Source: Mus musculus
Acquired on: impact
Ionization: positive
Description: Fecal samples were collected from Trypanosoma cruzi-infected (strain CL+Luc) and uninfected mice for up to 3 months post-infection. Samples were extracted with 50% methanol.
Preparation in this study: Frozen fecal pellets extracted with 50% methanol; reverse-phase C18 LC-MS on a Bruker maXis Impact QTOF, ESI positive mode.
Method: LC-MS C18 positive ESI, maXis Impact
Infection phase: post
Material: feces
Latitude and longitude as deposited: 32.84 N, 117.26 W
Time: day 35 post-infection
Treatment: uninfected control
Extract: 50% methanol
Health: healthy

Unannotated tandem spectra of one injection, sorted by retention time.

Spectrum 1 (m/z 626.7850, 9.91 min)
HIGH, 30-70%: 175.136,505.335,389.252,446.286,475.306,409.269,405.248,388.247,233.177,380.248,504.328
TOP, >70%: 447.294,117.095,417.266

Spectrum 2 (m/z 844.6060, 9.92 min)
HIGH, 30-70%: 841.587,842.914
TOP, >70%: 447.293,679.462,842.581,117.094,505.338,621.421,175.136,563.378,842.249,841.921,389.253,737.503

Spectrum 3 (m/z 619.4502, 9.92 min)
HIGH, 30-70%: 175.136,389.253,157.125,405.249,505.335,87.049,115.079,99.084,463.288,233.176,563.378
TOP, >70%: 117.094,108.089,447.294

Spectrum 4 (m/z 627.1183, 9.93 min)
HIGH, 30-70%: 446.287,505.336,417.266,475.309,347.204,388.245,175.135,504.329,405.247,438.291,409.268
TOP, >70%: 447.293,117.094,389.252

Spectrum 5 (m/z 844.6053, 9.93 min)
HIGH, 30-70%: 841.582
TOP, >70%: 505.335,842.579,621.418,447.295,563.376,679.459,389.252,842.246,117.094,790.525,737.502,841.916,790.190

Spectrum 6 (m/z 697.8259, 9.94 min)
HIGH, 30-70%: 99.084,133.089,115.079,157.124,108.089,87.048,447.292,505.332,696.217,233.177,89.065,695.460
TOP, >70%: 117.094,175.136

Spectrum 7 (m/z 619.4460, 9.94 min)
HIGH, 30-70%: 157.126,389.251,505.334,115.078,405.245,233.177,87.048,463.289,563.376,99.084
TOP, >70%: 117.094,108.089,447.294,175.136

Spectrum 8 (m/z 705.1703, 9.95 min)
HIGH, 30-70%: 389.243,133.089,649.105,648.769,476.296,702.461,563.369,349.184,702.792
TOP, >70%: 117.094,447.284,505.324,175.135,702.125

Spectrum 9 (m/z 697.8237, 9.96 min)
HIGH, 30-70%: 175.136,87.049,133.089,233.177,696.219,115.079,447.294,108.089,157.124,99.085,563.377,389.254,639.394
TOP, >70%: 117.094

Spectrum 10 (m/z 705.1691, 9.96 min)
HIGH, 30-70%: 175.137,389.245,476.296,418.255,133.089,563.371,621.416,157.125,534.340,349.186,702.797
TOP, >70%: 117.095,447.289,505.330

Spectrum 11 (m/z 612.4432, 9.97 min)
HIGH, 30-70%: 609.399,453.294,380.247,395.254,482.316,477.305,505.337,366.231
TOP, >70%: 447.294,117.094,389.252,424.275,175.136,419.263

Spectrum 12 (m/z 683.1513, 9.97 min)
MID, 10-30%: 347.206
HIGH, 30-70%: 157.125,115.079,108.089,87.048,447.293,133.089,233.177,99.084,679.450,419.261,89.064
TOP, >70%: 117.095,175.135

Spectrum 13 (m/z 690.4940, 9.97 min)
HIGH, 30-70%: 175.136,688.121,133.089,447.292,687.788,634.429,687.453,157.126,483.306,389.253,505.338,115.079,454.284
TOP, >70%: 117.094

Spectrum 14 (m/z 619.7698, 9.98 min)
HIGH, 30-70%: 175.136,563.375,157.126,115.078,87.049,108.089,99.084,419.262,313.200,371.240
TOP, >70%: 447.293,117.094,505.335,389.253

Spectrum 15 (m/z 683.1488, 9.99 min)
HIGH, 30-70%: 157.126,87.048,679.453,505.333,447.292,233.178,389.252,108.089,99.084,653.413,621.419
TOP, >70%: 117.094,175.135,115.078

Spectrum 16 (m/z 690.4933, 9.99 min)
HIGH, 30-70%: 483.304,425.264,454.283,505.333,133.089,396.241,233.177,363.200,99.084,687.450
TOP, >70%: 117.094,447.295,175.135,389.252

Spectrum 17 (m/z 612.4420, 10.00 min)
HIGH, 30-70%: 482.316,395.254,409.270,361.222,175.135,477.304,366.234,453.295,609.401
TOP, >70%: 117.095,447.295,389.253,419.263,424.275

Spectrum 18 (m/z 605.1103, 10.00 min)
HIGH, 30-70%: 87.048,389.253,157.126,505.334,563.377,115.079,419.262,137.110,166.132
TOP, >70%: 108.090,117.094,447.296,99.085,175.136

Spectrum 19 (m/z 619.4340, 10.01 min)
HIGH, 30-70%: 175.135,157.124,424.270,115.078,438.282,313.201,108.090,540.008,477.302
TOP, >70%: 117.094,389.253,447.296,563.374,505.336

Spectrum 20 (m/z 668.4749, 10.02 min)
MID, 10-30%: 551.337,563.380,419.262
HIGH, 30-70%: 175.135,99.084,87.048,108.090,157.126,115.079,447.293,389.251,233.177,505.333
TOP, >70%: 117.095

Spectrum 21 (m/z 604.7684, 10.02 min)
MID, 10-30%: 331.211
HIGH, 30-70%: 389.251,563.377,157.126,361.220,115.079,87.048,233.178,137.110
TOP, >70%: 447.291,117.094,505.332,175.136,108.090

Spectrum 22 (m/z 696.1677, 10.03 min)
LOW, <10%: 233.177
MID, 10-30%: 693.459,117.094,447.292,389.253,505.334,679.460,621.417,175.136,563.375,99.084
HIGH, 30-70%: 692.459,693.127
TOP, >70%: 692.792

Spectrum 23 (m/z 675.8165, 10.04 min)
HIGH, 30-70%: 490.312,505.334,674.205,519.332,377.215,380.246
TOP, >70%: 117.094,447.294,432.273,175.136,389.251,403.251,374.231,461.292

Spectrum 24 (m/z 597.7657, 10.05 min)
HIGH, 30-70%: 402.261,389.255,438.290,460.302,489.323,375.238,491.318,373.239,175.136
TOP, >70%: 447.293,117.094,433.278,431.282,409.268

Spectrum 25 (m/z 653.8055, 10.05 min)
HIGH, 30-70%: 233.176,87.049,447.292,389.252,157.124,115.079,99.085,505.334,137.110,133.089,391.230
TOP, >70%: 117.094,175.135,108.089

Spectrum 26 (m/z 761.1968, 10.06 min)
HIGH, 30-70%: 467.814,438.289,447.291,525.851,233.177,496.330,175.135,505.334,157.125,746.499,133.089,115.078,467.309
TOP, >70%: 117.094

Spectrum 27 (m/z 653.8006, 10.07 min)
HIGH, 30-70%: 175.136,389.253,157.125,108.089,115.078,87.048,447.294,99.085,391.233,233.176,505.335,563.375,449.275
TOP, >70%: 117.094

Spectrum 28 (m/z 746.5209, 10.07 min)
HIGH, 30-70%: 157.126,99.084,175.135,87.048,115.079,133.089,108.090,447.292,233.175,563.374,737.508,692.458,89.064
TOP, >70%: 117.094

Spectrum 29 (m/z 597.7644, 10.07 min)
HIGH, 30-70%: 489.323,460.304,375.236,438.289,409.268,505.333,373.240,175.134
TOP, >70%: 447.293,389.253,431.281,402.259,433.276,117.094

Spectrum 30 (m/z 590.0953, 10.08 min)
HIGH, 30-70%: 505.336,389.252,115.079,137.109,87.047,587.550,563.375,433.275,233.176
TOP, >70%: 117.094,108.089,157.125,175.134,447.294

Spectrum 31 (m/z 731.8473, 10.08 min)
HIGH, 30-70%: 157.125,115.078,133.089,99.084,579.369,682.793,108.089,677.780,233.176,87.048,391.232,419.261
TOP, >70%: 117.094,175.136

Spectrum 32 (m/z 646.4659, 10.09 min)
HIGH, 30-70%: 388.246,438.288,417.265,409.269,504.329,405.248,475.308,505.335,380.248
TOP, >70%: 117.094,447.293,446.286,175.135,389.253

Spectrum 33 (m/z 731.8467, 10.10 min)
HIGH, 30-70%: 133.089,87.049,157.124,447.293,99.085,233.176,177.115,115.079,682.797,468.301,461.294,388.243
TOP, >70%: 175.136,117.095

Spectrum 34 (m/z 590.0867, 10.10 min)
HIGH, 30-70%: 587.549,175.136,588.554,491.318,371.239,115.079,433.276
TOP, >70%: 447.295,563.376,117.095,108.089,505.336,389.256,157.125

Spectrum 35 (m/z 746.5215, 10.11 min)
HIGH, 30-70%: 175.136,447.292,505.328,115.078,108.090,99.084,87.048,563.377,133.089,621.411,157.127,233.177,679.455
TOP, >70%: 117.094

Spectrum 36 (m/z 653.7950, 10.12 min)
HIGH, 30-70%: 175.135,115.079,389.252,108.090,563.377,621.421,87.048,157.125,233.178,446.285,99.083
TOP, >70%: 447.293,117.095,505.335

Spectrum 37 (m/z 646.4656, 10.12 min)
HIGH, 30-70%: 504.329,438.289,388.247,405.246,175.136,359.226
TOP, >70%: 447.293,117.094,446.287,389.252,505.336,409.269,417.267,475.308

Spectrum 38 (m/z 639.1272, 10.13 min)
HIGH, 30-70%: 87.049,157.126,405.247,621.419,505.337,563.378,115.079,99.084,463.291
TOP, >70%: 117.094,175.136,389.253,108.089,447.294

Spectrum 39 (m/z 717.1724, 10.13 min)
MID, 10-30%: 447.295,439.278,505.334,581.353,477.304
HIGH, 30-70%: 175.136,108.089,99.084,233.178,115.079,87.048,157.126,133.089
TOP, >70%: 117.094

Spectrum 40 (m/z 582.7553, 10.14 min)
HIGH, 30-70%: 380.249,505.335,117.094,496.332,371.242,313.199,175.136,409.772,351.227
TOP, >70%: 447.294,438.290,389.253,409.270,467.310

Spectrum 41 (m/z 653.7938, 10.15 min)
HIGH, 30-70%: 446.288,417.267,405.245,108.090,652.190,157.124,133.088
TOP, >70%: 447.295,117.094,389.253,621.418,175.135,505.334,563.377

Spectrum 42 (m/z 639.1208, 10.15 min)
HIGH, 30-70%: 389.251,621.419,563.380,233.177,157.125,115.079,87.048,463.289,99.084
TOP, >70%: 117.094,447.294,175.136,108.089,505.334

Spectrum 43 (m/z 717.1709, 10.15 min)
HIGH, 30-70%: 233.177,99.084,87.048,157.126,447.294,115.078,679.463,133.090,563.373,108.090,389.252,621.422
TOP, >70%: 117.094,175.136

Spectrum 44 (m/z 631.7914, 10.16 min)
HIGH, 30-70%: 482.316,175.136,419.263,438.290,505.337,409.268,380.248,511.337
TOP, >70%: 117.095,447.293,424.275,453.295,389.252,395.255

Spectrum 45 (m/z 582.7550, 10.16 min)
HIGH, 30-70%: 380.249,467.312,505.334,496.330,563.379,117.095,409.771,351.228,371.241,438.790
TOP, >70%: 389.252,409.270,447.294,438.291

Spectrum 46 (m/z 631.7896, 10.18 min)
HIGH, 30-70%: 175.135,438.290,380.249,505.336,366.234
TOP, >70%: 424.274,453.297,419.264,447.295,395.254,482.316,389.253,409.269,117.094

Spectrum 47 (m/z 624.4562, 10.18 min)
MID, 10-30%: 175.136,389.251,621.418,505.336,447.295,157.125,99.084,87.048,419.262,477.304,233.176
HIGH, 30-70%: 117.095,108.090
TOP, >70%: 622.030

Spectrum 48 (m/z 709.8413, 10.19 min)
HIGH, 30-70%: 133.089,653.776,425.265,505.335,409.269,541.350,512.328
TOP, >70%: 117.094,447.295,389.252,175.137,483.305,653.440,454.285

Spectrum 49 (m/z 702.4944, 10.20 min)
HIGH, 30-70%: 99.083,505.337,115.078,157.125,108.090,447.294,563.378,133.089,389.253,87.048,679.462,490.316
TOP, >70%: 175.135,117.095

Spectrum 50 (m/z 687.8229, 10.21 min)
HIGH, 30-70%: 175.134,115.078,108.090,157.124,99.084,233.177,389.254,137.110,447.293,563.378,87.048,505.334,133.089
TOP, >70%: 117.094

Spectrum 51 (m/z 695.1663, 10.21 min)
HIGH, 30-70%: 461.294,403.251,490.315,519.334,638.763,115.079,133.090,467.309,409.268
TOP, >70%: 117.094,432.271,175.136,447.293,389.252

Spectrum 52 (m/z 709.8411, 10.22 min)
HIGH, 30-70%: 688.132,396.244,367.221,380.248,505.336,363.200
TOP, >70%: 687.799,687.462,425.265,389.253,454.285,447.294,117.094,483.306

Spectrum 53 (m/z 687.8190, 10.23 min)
HIGH, 30-70%: 175.136,447.294,108.089,115.079,99.084,505.337,87.048,157.126,563.375,679.460,389.253,621.419,133.089
TOP, >70%: 117.094

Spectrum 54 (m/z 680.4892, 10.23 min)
HIGH, 30-70%: 526.342,99.084,439.279,389.252,424.272,677.782,417.268,419.264
TOP, >70%: 175.135,117.095,468.302,447.294,446.285,410.259

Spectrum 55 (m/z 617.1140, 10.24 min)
HIGH, 30-70%: 375.238,389.251,380.249,505.336,467.311
TOP, >70%: 431.280,433.278,117.094,447.293,402.261,460.303,409.270,438.290,489.323

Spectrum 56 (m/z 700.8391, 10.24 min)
MID, 10-30%: 117.095,389.254,175.135,447.295,505.335,698.473,563.378,679.460,621.419,157.124
HIGH, 30-70%: 698.138
TOP, >70%: 697.465,697.798,697.131

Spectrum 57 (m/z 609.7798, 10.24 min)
HIGH, 30-70%: 157.126,505.336,87.048,137.110,563.378,389.253,115.078,233.177,331.211,491.318
TOP, >70%: 117.094,108.089,447.295,175.136

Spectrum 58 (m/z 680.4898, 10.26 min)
HIGH, 30-70%: 381.238,438.288,409.266,175.136,391.232,467.307,380.246
TOP, >70%: 117.094,468.302,439.280,447.294,497.320,389.252,410.260

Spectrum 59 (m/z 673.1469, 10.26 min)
HIGH, 30-70%: 115.079,671.440,157.125,447.293,233.176,505.335,99.084,87.048,389.251,405.249,137.110
TOP, >70%: 117.094,175.136,108.089

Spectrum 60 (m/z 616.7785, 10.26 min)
HIGH, 30-70%: 409.269,380.247,373.239,489.320,175.136
TOP, >70%: 431.283,447.295,117.094,460.302,402.260,433.277,389.252,438.289,375.236
